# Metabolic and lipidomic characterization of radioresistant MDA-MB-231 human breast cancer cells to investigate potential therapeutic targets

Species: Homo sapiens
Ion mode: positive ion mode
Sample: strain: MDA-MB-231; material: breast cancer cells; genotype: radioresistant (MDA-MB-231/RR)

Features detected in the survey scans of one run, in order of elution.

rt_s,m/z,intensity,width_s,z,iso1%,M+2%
81,811.7,2.2e4,2,-,-,-
81,785.1,3.6e4,1,-,-,-
81,746.5,3.5e4,6,1,52,-
81,585.0,3.1e4,4,-,-,-
81,733.4,3.0e4,4,-,-,-
81,820.6,2.3e4,1,-,-,-
81,702.4,2.2e4,1,-,-,-
81,706.6,2.1e4,6,-,-,-
81,805.2,4.2e4,5,-,-,-
81,762.3,3.7e4,7,1,65,-
81,1008.7,2.8e4,4,-,-,-
81,1169.3,2.5e4,7,-,-,-
81,537.4,2.4e4,1,-,-,-
81,835.0,2.3e4,8,-,-,-
81,687.4,2.1e4,8,-,-,-
81,688.5,2.0e4,6,-,-,-
81,583.3,2.0e4,1,-,-,-
82,626.7,3.2e4,8,-,-,-
82,1169.6,2.4e4,3,-,-,-
82,641.9,2.1e4,2,-,-,-
82,815.0,3.3e4,13,-,-,-
82,719.9,2.9e4,1,-,-,-
82,627.3,2.7e4,4,-,-,-
82,615.1,2.7e4,4,1,57,-
82,607.1,2.4e4,2,-,-,-
82,825.5,2.1e4,4,-,-,-
82,610.0,4.0e4,10,-,-,-
82,576.3,2.9e4,4,-,-,-
82,622.8,2.8e4,6,-,-,-
82,896.8,2.5e4,6,-,-,-
82,732.1,2.7e4,2,-,-,-
82,1037.3,2.5e4,11,-,-,-
82,793.2,2.3e4,1,-,-,-
82,944.1,2.3e4,16,-,-,-
82,533.1,2.2e4,4,-,-,-
82,703.5,3.5e4,9,-,-,-
82,720.9,3.0e4,1,-,-,-
82,613.3,2.2e4,1,-,-,-
82,804.9,3.5e4,1,-,-,-
82,684.1,2.7e4,8,-,-,-
82,522.7,2.6e4,4,-,-,-
82,809.3,2.3e4,5,-,-,-
82,824.0,2.2e4,11,-,-,-
82,895.3,4.1e4,4,-,-,-
82,532.3,3.6e4,1,-,-,-
82,799.8,3.3e4,4,-,-,-
82,796.0,2.5e4,4,-,-,-
82,777.0,2.3e4,10,-,-,-
82,748.3,2.2e4,8,-,-,-
82,614.0,2.0e4,2,-,-,-
82,832.2,2.6e4,9,-,-,-
82,583.0,2.3e4,4,-,-,-
82,562.6,2.1e4,1,-,-,-
83,1036.1,3.3e4,3,-,-,-
83,774.8,2.7e4,8,-,-,-
83,822.3,2.5e4,7,-,-,-
83,663.2,2.3e4,1,-,-,-
83,642.5,2.1e4,15,-,-,-
83,734.4,3.2e4,14,-,-,-
83,834.1,2.9e4,21,-,-,-
83,766.4,2.2e4,2,-,-,-
83,943.9,2.1e4,5,-,-,-
83,1056.5,2.0e4,1,-,-,-
83,798.3,3.0e4,10,-,-,-
83,796.6,2.8e4,10,-,-,-
83,590.8,2.4e4,2,-,-,-
83,817.3,4.3e4,19,-,-,-
83,721.4,4.1e4,3,1,31,-
83,810.5,2.6e4,9,-,-,-
83,777.6,2.5e4,1,-,-,-
83,614.7,2.4e4,7,-,-,-
83,959.8,2.1e4,1,-,-,-
83,734.9,2.1e4,1,-,-,-
83,600.7,2.0e4,6,-,-,-
83,550.5,2.6e4,1,-,-,-
83,640.7,2.6e4,3,-,-,-
83,1055.5,2.2e4,2,-,-,-
83,759.3,3.6e4,5,-,-,-
83,782.5,3.5e4,6,-,-,-
83,508.8,3.0e4,2,-,-,-
83,790.3,2.9e4,5,-,-,-
83,1038.5,2.3e4,4,-,-,-
83,778.0,2.2e4,7,-,-,-
83,785.7,4.1e4,4,-,-,-
83,986.4,2.3e4,2,-,-,-
83,625.0,3.4e4,9,-,-,-
83,576.3,3.4e4,2,-,-,-
83,1036.9,2.9e4,3,-,-,-
84,585.1,4.0e4,9,-,-,-
84,808.2,2.3e4,7,-,-,-
84,783.7,2.2e4,6,-,-,-
84,825.0,2.1e4,1,-,-,-
84,842.8,2.1e4,4,-,-,-
84,832.8,4.1e4,15,1,66,-
84,758.4,3.6e4,1,-,-,-
84,790.0,3.1e4,4,1,67,-
84,704.4,2.7e4,9,-,-,-
84,1037.5,2.6e4,3,-,-,-
84,1168.3,2.5e4,9,-,-,-
84,638.9,2.1e4,8,-,-,-
84,594.4,3.9e4,1,-,-,-
84,759.6,3.6e4,5,-,-,-
84,821.4,3.0e4,5,-,-,-
84,504.6,2.8e4,1,-,-,-
84,624.7,2.8e4,2,-,-,-
84,706.5,2.5e4,11,-,-,-
84,1168.4,2.5e4,9,1,80,-
84,730.6,2.3e4,6,-,-,-
84,642.7,2.2e4,8,-,-,-
84,613.8,2.2e4,1,-,-,-
84,772.9,2.4e4,12,-,-,-
84,687.4,2.2e4,10,-,-,-
84,1034.4,2.1e4,7,-,-,-
84,592.7,4.2e4,5,-,-,-
84,613.0,2.7e4,4,-,-,-
84,687.0,2.4e4,6,-,-,-
84,764.2,2.2e4,1,-,-,-
84,565.2,2.1e4,5,-,-,-
84,792.3,2.0e4,5,-,-,-
84,813.5,3.5e4,5,-,-,-
84,774.6,3.3e4,4,-,-,-
84,750.4,2.2e4,4,-,-,-
84,784.2,2.0e4,1,-,-,-
84,772.9,2.0e4,2,-,-,-
84,798.4,2.7e4,11,-,-,-
84,642.4,2.3e4,1,-,-,-
84,820.9,3.6e4,8,-,-,-
84,734.1,2.8e4,4,-,-,-
84,789.6,2.7e4,1,-,-,-
84,783.8,2.5e4,2,-,-,-
84,1044.8,2.3e4,1,-,-,-
84,763.5,2.2e4,7,-,-,-
84,533.1,2.1e4,4,-,-,-
84,537.3,2.0e4,1,-,-,-
85,790.6,3.1e4,4,-,-,-
85,718.4,3.0e4,10,-,-,-
85,686.4,2.5e4,17,-,-,-
85,831.0,2.4e4,9,-,-,-
85,827.2,2.3e4,5,1,83,-
85,684.3,2.2e4,4,-,-,-
85,598.6,2.1e4,14,-,-,-
85,824.7,2.0e4,1,-,-,-
85,703.5,3.1e4,6,-,-,-
85,580.0,2.9e4,5,-,-,-
85,1035.0,2.6e4,9,-,-,-
85,721.8,2.3e4,1,-,-,-
85,748.4,2.1e4,8,-,-,-
85,706.3,2.1e4,2,-,-,-
85,609.3,4.2e4,7,-,-,-
85,563.5,3.1e4,1,-,-,-
85,815.6,2.9e4,1,-,-,-
85,677.1,2.7e4,1,-,-,-
85,798.9,2.6e4,5,-,-,-
85,616.0,2.1e4,2,-,-,-
85,611.2,4.2e4,1,-,-,-
85,532.2,4.2e4,6,-,-,-
85,818.0,3.8e4,2,-,-,-
85,609.7,3.8e4,4,-,-,-
85,985.5,3.3e4,3,-,-,-
85,768.5,2.8e4,2,-,-,-
85,808.5,2.7e4,11,-,-,-
85,805.8,2.5e4,5,-,-,-
85,638.5,2.4e4,1,-,-,-
85,641.0,2.3e4,12,-,-,-
85,1033.4,2.1e4,4,-,-,-
85,688.2,2.0e4,2,-,-,-
85,758.7,4.4e4,10,-,-,-
85,1009.5,4.3e4,6,-,-,-
85,835.0,2.7e4,14,-,-,-
85,812.6,2.5e4,10,-,-,-
85,562.6,2.4e4,7,-,-,-
85,639.9,2.3e4,15,-,-,-
85,522.7,2.3e4,8,-,-,-
85,643.0,2.0e4,1,-,-,-
85,775.4,2.9e4,6,-,-,-
85,811.3,2.3e4,5,-,-,-
85,591.6,2.2e4,4,-,-,-
85,758.9,3.8e4,13,-,-,-
85,799.8,3.5e4,6,-,-,-
85,791.5,3.0e4,2,-,-,-
85,832.9,3.0e4,12,-,-,-
85,640.8,2.9e4,16,-,-,-
85,1168.7,2.4e4,3,1,75,-
85,564.8,2.3e4,5,-,-,-
85,777.6,2.1e4,1,-,-,-
85,625.2,2.9e4,5,-,-,-
85,607.0,2.7e4,11,-,-,-
85,826.0,2.4e4,5,-,-,-
85,809.5,2.3e4,7,-,-,-
85,1034.0,2.1e4,6,1,94,-
85,671.5,2.0e4,6,-,-,-
86,985.2,2.7e4,4,-,-,-
86,791.2,2.4e4,7,-,-,-
86,684.1,2.2e4,3,-,-,-
86,719.5,2.0e4,4,-,-,-
86,508.7,3.2e4,4,-,-,-
86,782.6,2.7e4,3,-,-,-
86,614.4,2.2e4,2,-,-,-
86,629.1,2.1e4,1,-,-,-
86,640.2,2.1e4,2,-,-,-
